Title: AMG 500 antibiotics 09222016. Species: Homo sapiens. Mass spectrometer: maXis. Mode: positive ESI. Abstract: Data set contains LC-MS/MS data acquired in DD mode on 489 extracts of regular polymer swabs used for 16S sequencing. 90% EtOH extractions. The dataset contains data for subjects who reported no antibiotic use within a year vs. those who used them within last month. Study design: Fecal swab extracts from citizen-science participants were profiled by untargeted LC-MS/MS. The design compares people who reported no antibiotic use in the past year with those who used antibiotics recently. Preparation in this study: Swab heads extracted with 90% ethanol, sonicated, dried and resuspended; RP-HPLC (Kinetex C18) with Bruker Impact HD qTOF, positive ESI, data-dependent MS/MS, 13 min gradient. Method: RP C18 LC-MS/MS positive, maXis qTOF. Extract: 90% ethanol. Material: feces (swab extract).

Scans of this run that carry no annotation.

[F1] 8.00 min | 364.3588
mass  rel. int.
364.3572  100.00
109.1011  11.57
81.0376  9.61
362.3389  9.02
150.1241  8.23
95.0572  7.06
309.2643  6.27
83.0826  6.08
282.2259  5.69
97.1030  5.29
185.1358  5.10
107.0853  4.90
182.0968  4.32
85.1024  3.92

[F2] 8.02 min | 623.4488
mass  rel. int.
623.4520  100.00
237.2210  7.62
621.4072  5.31
504.4217  5.12
339.3212  4.99
145.0626  4.35
123.1217  4.23
213.1883  3.84
113.1364  3.59
313.3102  3.59
337.2874  3.46
147.1173  3.33
163.1120  3.27
101.0956  3.14

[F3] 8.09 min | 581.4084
mass  rel. int.
165.0913  100.00
579.4246  53.37
95.0850  9.23
166.0947  8.45
153.0405  6.47
205.1222  6.47
264.2348  5.69
263.2346  5.39
245.2298  4.43
122.0717  4.25
124.1193  3.53
282.2795  3.23
97.1072  3.06
121.1003  3.06

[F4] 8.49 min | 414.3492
mass  rel. int.
151.0757  100.00
414.3506  81.64
150.0682  12.74
191.1065  12.48
412.4136  9.72
205.1241  9.45
122.0746  7.25
152.0788  5.41
175.0756  5.36
123.0815  4.17
129.0715  4.04
163.0784  3.78
83.0891  3.74
107.0869  3.60

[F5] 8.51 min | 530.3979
mass  rel. int.
165.0910  100.00
430.3799  91.21
164.0838  22.80
431.3829  22.24
160.0761  13.45
137.0960  11.66
265.1089  11.25
166.0958  10.52
121.0662  7.53
136.0885  7.24
432.3930  5.66
205.1215  5.00
119.0847  3.85
122.0700  3.48

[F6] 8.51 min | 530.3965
mass  rel. int.
430.3808  100.00
165.0912  50.88
431.3847  25.83
265.1074  15.11
164.0834  13.42
160.0754  7.43
166.0966  7.38
121.0647  4.65
432.3839  4.63
136.0893  4.02
137.0967  3.88
205.1246  2.82
177.1038  2.20
266.1074  2.10

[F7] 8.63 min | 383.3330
mass  rel. int.
383.3303  100.00
247.2439  10.49
147.1129  10.24
81.0731  10.11
185.1321  9.74
107.0864  8.22
149.0946  8.09
83.0871  7.84
128.0606  7.33
123.1173  6.95
131.0874  6.83
82.0721  6.70
175.1120  6.70
338.3444  6.07

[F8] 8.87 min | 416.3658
mass  rel. int.
416.3660  100.00
151.0758  62.06
191.1075  11.47
150.0681  8.48
152.0812  7.61
177.0911  5.86
123.0813  5.32
205.1223  2.95
122.0732  2.82
135.0808  1.88
164.0848  1.84
165.0904  1.37
107.0489  1.34
192.1102  1.24

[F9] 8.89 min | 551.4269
mass  rel. int.
165.0892  100.00
123.1176  89.45
121.1071  86.08
459.3594  81.84
264.2693  80.18
209.1331  74.27
460.3684  73.83
551.4275  68.80
159.1176  67.53
145.1023  67.09
472.3707  64.11
183.1159  60.74
458.3495  60.74
185.1324  59.91

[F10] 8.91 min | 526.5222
mass  rel. int.
508.5079  100.00
526.5147  39.36
270.2782  34.52
509.5057  25.15
250.2514  22.30
256.2639  21.45
284.2953  18.47
264.2712  18.32
98.9864  17.04
252.2713  14.49
510.5284  12.50
271.2820  10.65
490.5060  9.94
95.0846  9.66

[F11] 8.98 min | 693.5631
mass  rel. int.
693.5641  100.00
552.5411  14.00
283.2617  7.12
309.2789  6.18
284.2659  5.13
691.5339  3.42
553.5328  3.38
691.5744  2.88
85.1004  2.80
691.4810  2.64
690.4318  2.53
308.2981  2.49
264.2679  2.37
535.5388  2.26

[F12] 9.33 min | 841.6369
mass  rel. int.
841.6375  100.00
283.2615  5.16
255.2301  3.27
311.2968  2.28
837.6866  1.87
256.2346  1.61
839.6576  1.17
284.2589  1.02
838.6918  0.90
312.2991  0.81
341.2300  0.77
117.0934  0.72
133.0874  0.72
79.0658  0.63

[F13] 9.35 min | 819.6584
mass  rel. int.
283.2632  100.00
255.2324  93.85
256.2372  29.22
311.2948  13.96
284.2690  12.85
227.2003  10.68
228.2089  4.23
98.9855  3.52
371.3222  3.17
389.3227  2.93
138.0964  2.64
308.3010  2.58
227.1760  2.52
282.2044  2.23

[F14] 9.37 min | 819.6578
mass  rel. int.
283.2640  100.00
255.2317  93.46
227.2000  23.66
311.2955  23.05
284.2648  22.30
256.2348  17.20
255.1984  3.88
222.8969  3.67
257.2341  3.53
133.0810  3.47
405.3390  3.33
797.5632  3.33
85.0672  2.92
145.0995  2.92

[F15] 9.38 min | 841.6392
mass  rel. int.
841.6393  100.00
283.2634  9.36
311.2894  5.23
255.2357  4.42
839.6517  4.27
284.2636  3.79
837.7012  2.56
838.7131  2.14
174.0997  2.11
682.6462  2.05
839.7181  1.72
838.6882  1.63
117.0940  1.44
585.4014  1.41

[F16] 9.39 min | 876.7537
mass  rel. int.
876.7512  100.00
311.2960  26.27
283.2664  19.42
284.2662  6.68
309.2792  4.65
312.2942  3.72
796.6457  2.73
806.0563  2.62
285.2744  2.56
431.1925  2.27
594.2792  2.15
405.1942  1.98
429.3675  1.92
670.9489  1.92

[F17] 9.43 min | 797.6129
mass  rel. int.
797.6136  100.00
256.2362  1.70
285.2742  1.33
794.4874  1.00
283.2599  0.95
255.2287  0.93
284.2709  0.90
793.6830  0.73
753.7838  0.66
165.0910  0.60
542.3588  0.60
794.7999  0.60
282.2405  0.57
286.2979  0.53

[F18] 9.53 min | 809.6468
mass  rel. int.
809.6442  100.00
283.2624  4.61
807.6243  1.72
311.2852  1.46
807.5597  1.40
284.2669  1.16
805.7031  0.88
553.4161  0.78
99.1206  0.64
355.3106  0.55
531.2437  0.55
525.3746  0.54
312.2914  0.52
519.4906  0.52

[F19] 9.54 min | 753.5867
mass  rel. int.
753.5839  100.00
711.3774  2.09
423.3744  2.00
210.0691  1.96
269.1023  1.75
714.9844  1.57
95.0876  1.53
256.2361  1.40
227.0608  1.36
725.1174  1.36
728.6769  1.19
111.0806  1.15
358.1761  1.15
420.3121  1.11

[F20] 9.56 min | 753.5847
mass  rel. int.
753.5847  100.00
95.0866  2.87
227.2052  2.73
751.4500  2.31
534.3591  2.17
536.6582  2.17
440.2025  2.10
739.5943  2.10
684.3828  2.03
750.5407  2.03
175.1108  1.89
255.2278  1.89
173.1363  1.75
283.2531  1.68

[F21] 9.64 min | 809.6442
mass  rel. int.
809.6446  100.00
806.6211  0.84
283.2650  0.70
525.3610  0.64
806.6854  0.63
312.3095  0.61
805.6085  0.55
807.6141  0.53
309.2723  0.52
805.6447  0.52

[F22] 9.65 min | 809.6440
mass  rel. int.
809.6465  100.00
284.2642  1.52
806.6152  1.46
311.2866  1.02
805.6996  0.96
283.2709  0.90
312.2992  0.83
807.6277  0.81
806.5324  0.79
525.3748  0.67
121.1025  0.64
176.9302  0.63
212.0425  0.51
309.2823  0.51

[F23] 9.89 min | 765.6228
mass  rel. int.
765.6223  100.00
312.2970  1.45
311.2964  1.34
137.0624  1.28
139.0723  1.05
758.6992  0.99
133.0610  0.93
145.1009  0.93
759.6499  0.84
411.2550  0.75
470.4244  0.73
479.3653  0.73
762.6752  0.70
763.5103  0.61

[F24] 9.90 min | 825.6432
mass  rel. int.
825.6425  100.00
823.6734  3.02
284.2666  2.20
283.2632  2.03
821.6937  1.76
822.6837  1.01
569.3893  0.65
549.3403  0.64
311.2922  0.62

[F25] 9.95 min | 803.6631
mass  rel. int.
283.2634  100.00
311.2943  19.02
284.2651  17.04
255.2307  16.30
312.2986  3.39
256.2361  3.27

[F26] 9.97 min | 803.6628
mass  rel. int.
283.2638  100.00
311.2945  20.64
284.2668  20.20
255.2309  18.18
312.2997  4.83
256.2348  3.90

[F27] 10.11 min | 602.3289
mass  rel. int.
286.0682  100.00
98.9858  13.21
243.0263  10.03
268.0571  8.03
287.0742  7.53
300.2611  6.02
86.0614  5.10
299.2582  4.93
585.3173  4.43
225.0195  4.26
232.0263  4.18
286.9678  3.43
235.0740  3.34
116.9932  3.26

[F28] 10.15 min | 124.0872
mass  rel. int.
124.0874  100.00
83.0594  2.39

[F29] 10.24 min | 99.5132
mass  rel. int.
97.0115  100.00
98.0117  20.89
88.0047  18.23
74.9387  17.33
87.0044  16.44
96.0100  15.11
89.0016  13.78
76.9301  12.89
92.9489  9.78

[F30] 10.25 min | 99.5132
mass  rel. int.
97.0105  100.00
98.0098  15.71
88.0036  9.84
87.0039  8.96
96.0176  7.78
74.9415  7.05
92.9465  6.61
97.9274  5.43
97.9533  4.41

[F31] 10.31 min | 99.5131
mass  rel. int.
96.0101  100.00
97.0099  95.21
87.0053  56.45
88.0050  27.73
98.0094  9.63
90.9489  6.58
78.0002  5.96
92.0299  3.86
97.0508  2.34
87.0565  2.19

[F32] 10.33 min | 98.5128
mass  rel. int.
96.0106  100.00
87.0048  47.07
97.0113  31.64
95.0130  14.42
78.0013  12.62
88.0044  11.61
86.0076  7.65
87.1248  6.25
90.9484  6.12
86.8642  5.36
86.9598  4.85
74.9524  3.96

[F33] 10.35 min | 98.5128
mass  rel. int.
96.0102  100.00
87.0050  75.15
97.0090  29.74
86.0073  22.97
95.0132  13.51
74.9550  11.89
88.0057  9.19
91.0636  9.19
90.9495  6.22

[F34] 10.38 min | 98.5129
mass  rel. int.
96.0097  100.00
87.0040  50.68
90.9554  9.55
95.0098  3.64

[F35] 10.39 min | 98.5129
mass  rel. int.
96.0098  100.00
87.0046  37.77
88.0237  9.56
95.0128  8.22
88.1068  7.11
90.9465  6.67

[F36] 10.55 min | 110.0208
mass  rel. int.
96.0101  100.00
87.0050  90.33
105.0152  16.30
99.0148  15.97
86.0072  14.31
97.0108  13.31
95.0132  12.19
77.9999  10.86
98.0096  8.76
86.9720  7.87
110.0234  7.76
107.0204  5.32
77.0027  4.10
103.9579  3.88

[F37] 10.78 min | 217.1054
mass  rel. int.
217.1045  100.00
175.9765  17.09
195.9761  11.22
153.9510  10.21
145.9662  9.44
85.1002  7.65
146.9610  7.65
130.9807  7.14
131.9728  7.14
204.9287  5.61
179.8709  2.81

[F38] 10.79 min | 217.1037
mass  rel. int.
217.1028  100.00
193.9921  52.83
131.9758  20.73
185.9157  18.70
128.9519  17.48
169.9548  15.44
133.9275  14.64
207.0523  13.82
129.9572  11.79
169.9978  11.38
194.9817  11.38
111.0435  10.16
146.9588  9.35
151.9389  8.54

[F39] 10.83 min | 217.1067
mass  rel. int.
217.1038  100.00
99.0429  14.59
174.9605  14.36
174.1907  14.12
169.9532  10.82
165.9556  9.65
85.1016  8.94
194.9901  8.47
181.0272  7.76
192.9992  7.53
188.9472  7.06
183.0163  6.82
188.9205  6.82
198.1936  6.82

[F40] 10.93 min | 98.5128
mass  rel. int.
96.0095  100.00
87.0050  44.41
95.0128  22.73
90.9478  10.84
74.9518  8.39

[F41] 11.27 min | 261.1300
mass  rel. int.
261.1310  100.00
215.0943  14.37
74.9505  9.39
227.9201  9.39
205.9868  8.01
229.1504  8.01
226.8900  7.18
213.8842  6.90
244.1688  5.52
237.9462  5.25
201.1890  4.70

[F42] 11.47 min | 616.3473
mass  rel. int.
286.0682  100.00
268.0572  12.03
207.0016  11.13
112.0327  10.77
243.0230  10.59
315.7260  9.52
256.0668  8.98
232.1265  7.72
146.1154  7.36
206.0491  7.36
192.0845  7.00
148.9899  6.46
513.0409  6.46
556.0740  6.46

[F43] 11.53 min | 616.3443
mass  rel. int.
286.0694  100.00
225.0182  15.82
598.3407  10.78
287.0702  9.56
285.8838  9.22
140.9928  6.78
268.0663  6.78
537.2998  6.61
243.0275  6.09
499.2935  6.09
142.0308  5.91
95.0493  5.74
177.0531  5.74
555.3034  5.74

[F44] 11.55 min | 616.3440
mass  rel. int.
286.0649  100.00
287.0703  26.27
243.0253  22.39
171.0039  19.23
313.2778  14.84
397.8015  12.16
608.3325  10.95
616.3351  10.71
516.8127  10.46
599.3433  10.46
109.0306  10.22
321.0267  9.97
613.6315  9.97
142.0261  9.74

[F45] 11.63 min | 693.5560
mass  rel. int.
552.5351  100.00
553.5403  41.04
534.5236  12.56
266.2822  12.35
326.3030  11.25
308.3000  9.72
693.5637  6.65
554.5424  6.21
552.4580  5.62
122.0709  5.55
439.3767  3.73
279.2893  3.51
269.1425  3.36
284.2995  3.29

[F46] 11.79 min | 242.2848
mass  rel. int.
242.2865  100.00
145.1005  9.01
236.9315  9.01
85.1006  7.38
168.0534  4.92
213.8911  4.64

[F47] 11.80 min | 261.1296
mass  rel. int.
261.1272  100.00
199.1695  6.67
259.1122  5.67
124.1209  4.67
145.1050  4.67
197.1508  4.50
254.8849  3.83
177.1334  3.33

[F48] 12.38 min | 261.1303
mass  rel. int.
261.1321  100.00
193.1468  20.07
97.0636  17.30
134.9969  11.77
259.0728  11.77
259.1147  8.65
149.0951  8.31
142.0766  5.54

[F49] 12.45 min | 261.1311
mass  rel. int.
261.1325  100.00
208.8826  19.78
228.8955  14.83
254.8766  14.45
166.0701  9.12

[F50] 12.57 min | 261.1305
mass  rel. int.
261.1311  100.00
192.8871  11.15
125.0333  10.49
245.9356  10.49
120.0798  9.84
201.9909  9.51
121.1036  7.21
208.8770  7.21
231.9950  4.59
236.8742  4.59

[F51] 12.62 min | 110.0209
mass  rel. int.
98.5134  100.00
87.0053  63.43
96.0100  52.15
95.8430  21.01
87.5029  15.17
107.5190  11.67
95.0117  9.72

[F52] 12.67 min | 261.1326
mass  rel. int.
213.9681  100.00
197.0737  73.77
220.1433  60.66
211.9034  55.76
254.8954  52.45
257.1411  49.17
148.0657  37.71
191.9751  34.43
227.8907  26.23

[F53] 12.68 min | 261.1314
mass  rel. int.
261.1314  100.00
259.1151  11.47
121.0712  11.20
249.9104  11.20
213.8959  10.93
159.9694  10.40
145.0507  9.06
234.9163  9.06
236.8824  8.53
229.1506  7.20
84.9598  5.87
225.8601  4.27

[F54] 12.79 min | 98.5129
mass  rel. int.
87.0047  100.00
96.0112  79.54
97.0116  30.03
86.0082  29.37
95.0125  24.76
94.0502  13.53
93.0430  11.55
74.9374  6.27
88.0045  3.96

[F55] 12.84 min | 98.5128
mass  rel. int.
96.0110  100.00
87.0053  86.91
97.0114  31.49
95.0125  25.44
90.9510  8.81
95.9905  8.81
77.9981  8.56
88.0064  8.56
80.9713  8.06
86.9682  7.31
95.9198  6.80
86.0030  6.55

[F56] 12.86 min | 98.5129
mass  rel. int.
96.0103  100.00
87.0052  52.54
97.0100  40.72
95.0131  34.55
74.9358  11.24
79.9982  10.39
90.9501  8.15

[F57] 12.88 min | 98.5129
mass  rel. int.
87.0059  100.00
96.0105  91.99
97.0106  35.21
86.0076  22.68
89.0057  12.96
86.9329  10.58
77.9989  7.78
88.0060  7.78
92.8869  7.56
92.9507  6.05
95.0099  3.89
